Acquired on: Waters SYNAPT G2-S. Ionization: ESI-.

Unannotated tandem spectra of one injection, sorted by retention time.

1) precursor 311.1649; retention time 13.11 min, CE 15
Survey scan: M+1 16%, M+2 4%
311.165 (100), 183.011 (80), 119.050 (15), 197.025 (7), 211.039 (4), 198.035 (4), 237.171 (3), 252.938 (3), 206.160 (2), 120.055 (2), 135.918 (2), 197.060 (2)

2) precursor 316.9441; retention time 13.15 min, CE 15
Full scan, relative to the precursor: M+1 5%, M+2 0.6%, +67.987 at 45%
75.935 (100), 112.984 (87), 265.210 (86), 308.733 (69), 270.283 (49), 160.087 (44), 302.259 (42), 177.056 (39), 291.265 (32), 69.968 (31), 95.958 (31), 70.949 (25), 111.006 (25), 243.026 (25), 130.914 (24), 285.306 (24), 201.022 (23), 81.916 (21), 186.212 (21), 300.095 (21)

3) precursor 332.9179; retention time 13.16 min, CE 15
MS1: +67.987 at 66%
112.987 (100), 196.029 (69), 96.959 (42), 112.979 (40), 265.045 (35)

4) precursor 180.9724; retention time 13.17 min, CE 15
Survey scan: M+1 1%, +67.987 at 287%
67.422 (100), 84.174 (47), 140.913 (29)

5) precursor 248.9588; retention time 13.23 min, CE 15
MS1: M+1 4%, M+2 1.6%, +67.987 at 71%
184.897 (100), 183.217 (45), 151.906 (33), 122.922 (32), 221.282 (28), 221.134 (27), 201.173 (26), 59.913 (25), 158.140 (25), 223.983 (25), 60.024 (23), 192.108 (22), 166.013 (19), 224.779 (19), 225.832 (18), 220.902 (17), 97.045 (16), 133.054 (16), 219.041 (16), 112.985 (15), 125.113 (15), 222.182 (15), 225.868 (15), 243.246 (14), 84.880 (13), 84.990 (13), 119.950 (13), 134.058 (13), 242.844 (13), 51.034 (12), 79.956 (12), 92.979 (12), 130.905 (11)

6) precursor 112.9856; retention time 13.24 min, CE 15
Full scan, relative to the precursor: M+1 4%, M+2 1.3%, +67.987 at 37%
83.077 (100), 72.443 (62)

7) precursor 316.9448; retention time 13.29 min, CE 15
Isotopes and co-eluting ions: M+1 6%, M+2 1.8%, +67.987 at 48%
112.987 (100), 95.073 (37), 230.278 (28), 309.924 (25), 268.840 (23), 250.735 (22), 224.748 (21), 137.024 (20), 92.976 (18), 215.135 (18), 144.812 (18), 219.185 (17), 141.084 (16), 212.784 (16), 221.784 (16), 63.899 (16), 122.998 (16), 229.898 (16), 301.746 (16), 175.972 (15), 213.265 (15), 234.134 (15), 284.102 (15), 68.953 (14), 215.842 (14), 240.270 (14), 166.119 (13), 159.049 (13), 193.172 (12), 239.850 (12), 249.036 (12), 152.089 (11), 176.042 (11), 308.006 (11), 203.153 (11), 209.757 (10)

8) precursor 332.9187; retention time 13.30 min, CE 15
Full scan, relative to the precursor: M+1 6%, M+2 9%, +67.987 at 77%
112.986 (100), 137.086 (21), 112.974 (18), 294.132 (15), 131.073 (13), 279.133 (10), 209.860 (9)

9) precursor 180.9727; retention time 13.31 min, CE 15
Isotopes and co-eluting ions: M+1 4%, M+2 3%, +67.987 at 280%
83.027 (100), 165.979 (92), 83.069 (58)

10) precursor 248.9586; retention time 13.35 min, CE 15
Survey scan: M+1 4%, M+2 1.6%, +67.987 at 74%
165.880 (100), 58.062 (91), 181.196 (88), 185.136 (83), 194.069 (80), 149.172 (77), 115.859 (75), 133.043 (74), 231.920 (71), 69.926 (66), 181.081 (66), 214.776 (62), 55.909 (58), 112.986 (55), 237.178 (49), 187.039 (46), 194.226 (43), 229.918 (43), 59.995 (42), 101.023 (42), 129.992 (40), 223.101 (40), 173.202 (37), 149.026 (34), 216.145 (32), 231.248 (31), 203.231 (30), 111.076 (29), 204.091 (29), 63.998 (28), 207.012 (26), 234.070 (26), 68.933 (25), 113.988 (25), 150.806 (25), 198.252 (25)

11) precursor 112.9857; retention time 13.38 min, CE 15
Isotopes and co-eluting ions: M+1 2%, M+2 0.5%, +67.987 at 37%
97.932 (100), 106.414 (95)

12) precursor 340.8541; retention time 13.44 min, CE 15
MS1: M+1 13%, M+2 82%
102.933 (100), 104.928 (22), 118.894 (16), 164.879 (12), 146.922 (10), 148.900 (9), 118.873 (8), 236.849 (8), 260.899 (8), 147.903 (8), 162.885 (6), 120.889 (6), 148.919 (6), 236.820 (6), 184.877 (5), 292.779 (5), 185.970 (5), 231.824 (5), 150.043 (5), 178.856 (4), 167.890 (4), 113.060 (4), 136.921 (4), 145.941 (4), 106.928 (4), 118.879 (4), 146.820 (4), 122.883 (4), 150.913 (4), 161.847 (4), 221.174 (4), 161.868 (3), 174.859 (3), 210.849 (3), 105.944 (3), 116.880 (3)

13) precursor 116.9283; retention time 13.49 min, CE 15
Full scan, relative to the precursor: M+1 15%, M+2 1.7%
116.927 (100), 99.927 (64), 72.976 (38), 100.113 (30), 70.026 (25), 52.970 (25)

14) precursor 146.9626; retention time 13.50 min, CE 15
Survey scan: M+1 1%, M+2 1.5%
99.924 (100)

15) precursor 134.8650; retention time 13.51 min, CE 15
134.863 (100), 118.899 (49), 106.014 (41)

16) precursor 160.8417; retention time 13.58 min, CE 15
99.925 (100), 91.183 (50), 76.949 (44)

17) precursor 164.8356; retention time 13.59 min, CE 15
120.940 (100)

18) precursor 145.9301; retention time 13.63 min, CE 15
51.218 (100), 56.640 (81)

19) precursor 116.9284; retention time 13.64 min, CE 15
116.930 (100)

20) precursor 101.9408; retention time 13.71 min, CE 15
84.063 (100)

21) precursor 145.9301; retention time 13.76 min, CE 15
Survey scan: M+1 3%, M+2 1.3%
51.577 (100), 68.967 (96), 76.009 (88), 110.753 (63), 57.340 (55), 80.093 (55), 50.550 (41)

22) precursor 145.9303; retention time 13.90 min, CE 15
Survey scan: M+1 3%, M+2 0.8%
113.782 (100), 84.260 (91), 60.201 (74), 93.266 (74), 125.429 (42), 121.032 (38), 57.582 (37)

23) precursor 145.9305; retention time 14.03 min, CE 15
105.011 (100), 73.397 (72), 66.038 (38), 64.702 (37)

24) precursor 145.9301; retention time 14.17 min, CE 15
65.315 (100), 67.175 (58), 78.606 (47), 75.282 (40), 82.180 (32), 104.654 (30), 79.865 (27), 68.355 (21), 124.677 (20), 57.629 (16), 58.491 (15), 72.376 (14)

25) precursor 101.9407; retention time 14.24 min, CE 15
73.038 (100)

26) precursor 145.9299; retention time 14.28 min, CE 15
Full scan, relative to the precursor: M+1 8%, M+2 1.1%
51.527 (100), 108.537 (35), 143.155 (27), 60.622 (27), 55.365 (26)

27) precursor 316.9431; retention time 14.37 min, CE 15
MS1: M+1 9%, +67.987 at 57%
136.923 (100), 208.866 (57), 280.795 (54), 210.868 (45), 226.877 (41), 177.230 (37), 238.818 (35), 180.919 (33), 117.937 (28), 211.856 (28), 122.074 (27), 180.910 (24), 211.865 (24), 228.893 (22), 272.883 (22), 206.871 (20), 210.883 (20), 280.803 (13)

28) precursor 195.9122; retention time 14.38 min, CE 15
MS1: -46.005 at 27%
152.891 (100)

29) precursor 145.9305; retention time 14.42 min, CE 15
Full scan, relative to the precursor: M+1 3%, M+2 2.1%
74.707 (100), 86.912 (46), 114.047 (40), 61.867 (31)

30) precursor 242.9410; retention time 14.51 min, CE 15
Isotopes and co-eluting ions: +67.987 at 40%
130.965 (100), 132.932 (79), 151.897 (78), 208.855 (43), 86.975 (40), 163.977 (35), 151.885 (34), 207.859 (30), 102.972 (25), 206.847 (21), 226.876 (21), 207.853 (16)
